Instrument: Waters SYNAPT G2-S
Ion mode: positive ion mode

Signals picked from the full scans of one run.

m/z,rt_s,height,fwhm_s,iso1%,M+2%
474.470,234,3.3e2,54,-,-
447.248,234,3.2e2,17,-,-
472.456,234,2.2e2,46,-,-
632.128,234,2.1e2,15,-,-
97.983,234,1.9e2,17,-,-
590.436,234,1.6e2,24,-,-
141.905,236,4.2e2,91,-,-
332.906,236,3.8e2,20,-,-
333.067,236,3.1e2,22,-,-
472.311,236,2.6e2,17,-,-
766.289,236,2.6e2,28,-,-
320.244,236,2.5e2,40,-,-
333.104,236,2.0e2,15,-,-
543.578,238,2.1e2,49,-,-
403.415,240,2.5e2,30,-,-
321.131,240,2.3e2,17,-,-
98.954,240,1.9e2,26,-,-
164.121,240,1.8e2,19,-,-
546.412,240,1.7e2,22,-,-
170.122,242,4.1e2,30,-,-
283.045,242,3.3e2,19,-,-
107.959,242,3.1e2,26,-,-
432.286,242,2.5e2,17,-,-
281.096,242,2.0e2,32,-,-
512.294,242,1.8e2,26,-,-
774.265,242,1.8e2,17,-,-
522.606,246,4.3e2,30,-,-
519.146,246,3.8e2,53,-,-
389.400,246,2.9e2,64,-,-
364.322,246,2.5e2,22,-,-
101.942,246,2.4e2,56,-,-
162.892,246,2.2e2,30,-,-
270.099,248,3.8e2,45,-,-
333.010,248,3.0e2,20,-,-
332.774,248,2.0e2,15,-,-
1059.332,250,4.1e2,105,-,-
333.167,250,4.0e2,18,-,-
530.530,250,3.7e2,17,-,-
528.260,250,3.0e2,32,-,-
381.079,250,2.4e2,24,-,-
327.200,250,2.0e2,24,-,-
517.254,252,3.4e2,32,-,-
256.258,252,3.0e2,38,-,-
335.126,252,2.9e2,13,-,-
571.609,254,4.0e2,15,-,-
332.900,254,3.4e2,15,-,-
259.250,254,3.1e2,15,-,-
503.117,254,3.1e2,11,-,-
516.261,254,3.0e2,28,-,-
1132.348,254,2.5e2,22,-,-
631.128,254,2.2e2,15,-,-
722.523,254,2.0e2,49,-,-
231.245,254,2.0e2,13,-,-
773.261,256,4.3e2,34,-,-
333.357,256,4.0e2,26,-,-
875.294,256,3.6e2,15,-,-
332.379,256,3.6e2,47,-,-
158.972,256,2.8e2,38,-,-
504.116,256,2.4e2,39,-,-
985.304,259,4.5e2,51,-,-
297.043,259,4.4e2,20,-,-
576.245,259,4.3e2,24,-,-
149.016,259,3.5e2,38,-,-
515.244,261,3.3e2,49,-,-
1021.344,261,3.2e2,16,-,-
837.268,261,3.1e2,32,-,-
520.147,263,3.2e2,15,-,-
1133.354,263,3.1e2,40,-,-
283.172,263,3.0e2,40,-,-
408.366,263,2.9e2,30,-,-
332.944,263,2.7e2,26,-,-
568.250,263,2.5e2,45,-,-
333.055,265,3.5e2,26,-,-
528.523,265,3.4e2,52,-,-
846.282,265,2.2e2,16,-,-
763.242,267,4.1e2,66,-,-
371.063,267,2.7e2,38,-,-
721.522,267,2.6e2,20,-,-
165.095,267,1.4e2,17,-,-
530.537,269,4.3e2,77,-,-
211.139,269,3.6e2,73,-,-
780.174,269,3.5e2,77,-,-
365.158,269,3.3e2,17,-,-
219.182,269,2.9e2,37,-,-
332.755,269,2.8e2,13,-,-
330.315,269,2.0e2,26,-,-
332.991,272,4.2e2,30,-,-
91.046,272,3.5e2,45,-,-
472.458,272,2.5e2,36,-,-
489.286,272,2.5e2,11,-,-
374.342,272,2.4e2,20,-,-
705.149,274,3.3e2,32,-,-
321.129,274,2.5e2,24,-,-
333.301,274,1.9e2,16,-,-
1058.322,276,3.7e2,24,-,-
177.121,276,2.5e2,47,-,-
715.185,276,2.4e2,37,-,-
694.200,276,2.3e2,37,-,-
133.078,276,2.2e2,16,-,-
158.005,276,2.1e2,21,-,-
227.137,276,2.0e2,45,-,-
912.282,276,1.6e2,13,-,-
89.099,278,3.4e2,71,-,-
209.125,278,2.4e2,18,-,-
158.971,278,2.2e2,20,-,-
332.889,280,2.8e2,20,-,-
283.259,280,2.4e2,26,-,-
332.710,280,1.9e2,20,-,-
158.158,283,3.8e2,22,-,-
504.110,283,3.8e2,11,-,-
753.263,283,3.7e2,30,-,-
506.281,283,3.6e2,22,-,-
429.242,283,3.2e2,20,-,-
327.201,283,3.2e2,39,-,-
314.341,283,3.0e2,20,-,-
225.201,283,2.0e2,24,-,-
111.084,285,4.6e2,22,-,-
373.271,285,3.2e2,26,-,-
124.080,285,3.0e2,9,-,-
305.151,285,2.8e2,13,-,-
763.232,287,2.8e2,16,-,-
430.394,287,2.7e2,13,-,-
502.507,287,2.5e2,18,-,-
283.172,287,2.3e2,8,-,-
139.043,287,1.5e2,32,-,-
332.943,289,4.1e2,18,-,-
772.266,289,3.7e2,22,-,-
332.998,289,2.8e2,17,-,-
664.473,289,1.7e2,15,-,-
257.228,291,4.2e2,23,-,-
408.366,291,3.9e2,20,-,-
363.371,291,3.1e2,32,-,-
332.923,291,2.4e2,10,-,-
527.267,293,3.2e2,18,-,-
772.259,293,3.0e2,39,-,-
101.943,293,2.0e2,26,-,-
273.164,293,1.7e2,49,-,-
711.242,293,1.6e2,19,-,-
332.984,296,4.2e2,11,-,-
82.990,296,2.7e2,20,-,-
774.260,296,2.3e2,52,-,-
228.263,296,1.7e2,13,-,-
432.305,298,2.8e2,56,-,-
75.083,298,2.2e2,30,-,-
1131.364,300,4.5e2,22,-,-
873.305,300,2.4e2,18,-,-
408.362,300,2.2e2,19,-,-
357.066,302,2.9e2,15,-,-
103.947,302,2.6e2,15,-,-
472.454,302,2.2e2,22,-,-
332.377,304,3.2e2,17,-,-
320.294,304,2.9e2,26,-,-
282.048,304,2.7e2,8,-,-
243.283,304,2.7e2,13,-,-
333.017,304,2.7e2,24,-,-
270.099,304,2.6e2,39,-,-
846.278,304,2.4e2,32,-,-
123.933,304,2.4e2,13,-,-
488.519,306,3.9e2,31,-,-
528.522,306,3.3e2,35,-,-
213.235,306,3.0e2,56,-,-
228.220,309,4.0e2,18,-,-
259.277,311,4.0e2,35,-,-
333.138,311,2.6e2,8,-,-
332.212,311,2.4e2,22,-,-
204.219,311,2.1e2,24,-,-
332.962,311,2.1e2,13,-,-
763.240,313,2.8e2,56,-,-
312.361,313,2.7e2,17,-,-
409.186,313,2.7e2,54,-,-
393.210,313,2.4e2,24,-,-
195.117,313,2.3e2,13,-,-
327.073,313,1.5e2,29,-,-
149.017,315,3.6e2,82,-,-
277.101,315,3.0e2,54,-,-
413.268,315,1.9e2,37,-,-
874.299,317,4.5e2,22,-,-
333.071,317,3.8e2,11,-,-
430.093,317,2.6e2,28,-,-
318.313,317,2.4e2,15,-,-
124.080,317,2.1e2,17,-,-
453.214,317,1.7e2,18,-,-
332.555,317,1.6e2,24,-,-
388.255,317,1.4e2,17,-,-
273.164,322,3.6e2,18,-,-
319.244,322,3.5e2,26,-,-
98.089,322,2.8e2,73,-,-
402.360,322,2.2e2,41,-,-
1023.340,324,2.7e2,24,-,-
333.305,326,2.9e2,27,-,-
282.047,326,2.2e2,13,-,-
985.317,326,1.8e2,22,-,-
257.231,328,3.9e2,24,-,-
259.250,328,2.7e2,65,-,-
634.466,328,2.7e2,37,-,-
374.373,328,2.3e2,24,-,-
408.365,328,2.2e2,73,-,-
332.971,328,2.2e2,20,-,-
837.266,328,2.1e2,28,-,-
818.386,328,1.8e2,24,-,-
